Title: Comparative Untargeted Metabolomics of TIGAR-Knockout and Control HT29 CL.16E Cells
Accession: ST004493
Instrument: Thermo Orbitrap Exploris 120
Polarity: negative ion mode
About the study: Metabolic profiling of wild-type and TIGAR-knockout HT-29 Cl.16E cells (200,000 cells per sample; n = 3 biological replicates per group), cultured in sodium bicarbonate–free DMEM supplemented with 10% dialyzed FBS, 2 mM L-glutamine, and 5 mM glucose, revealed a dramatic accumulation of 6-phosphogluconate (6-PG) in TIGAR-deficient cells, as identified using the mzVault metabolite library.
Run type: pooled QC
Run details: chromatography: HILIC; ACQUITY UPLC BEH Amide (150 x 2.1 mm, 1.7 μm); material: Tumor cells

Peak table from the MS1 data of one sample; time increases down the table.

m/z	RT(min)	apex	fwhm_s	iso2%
237.902	5.82	6.5e5	4	-
257.007	5.82	5.7e5	4	-
380.015	5.82	5.7e5	3	-
141.019	5.82	5.6e5	3	-
333.059	5.82	5.2e5	5	-
565.048	5.82	5.2e5	6	-
200.936	5.82	4.9e5	4	-
402.037	5.82	4.7e5	5	-
154.975	5.82	4.8e6	4	-
277.033	5.82	4.2e6	3	-
87.009	5.82	3.5e6	3	-
184.986	5.82	2.2e6	4	-
278.981	5.82	1.9e6	3	-
300.979	5.82	1.4e6	3	-
359.119	5.82	1.2e6	2	-
577.011	5.82	9.9e5	3	-
168.991	5.82	9.1e5	3	-
319.044	5.82	9.0e5	2	-
337.000	5.82	8.3e5	3	-
135.945	5.82	8.2e5	9	-
379.068	5.82	7.0e5	3	-
156.936	5.82	5.7e5	4	-
296.924	5.82	5.3e5	4	-
175.947	5.82	5.1e5	4	-
255.913	5.82	4.9e5	3	-
137.941	5.82	4.7e5	4	-
222.062	5.83	1.9e6	2	-
610.113	5.83	9.4e5	3	-
117.019	5.83	9.3e5	3	-
101.024	5.83	8.2e5	4	-
201.038	5.83	6.9e5	3	-
159.030	5.83	6.5e5	3	-
99.009	5.83	5.8e5	3	-
173.009	5.83	3.2e6	3	-
129.019	5.83	1.6e6	3	-
225.099	5.83	1.3e6	3	-
278.950	5.83	1.0e6	8	-
221.012	5.83	9.5e5	3	-
595.022	5.83	6.8e5	2	-
677.113	5.83	6.1e5	3	-
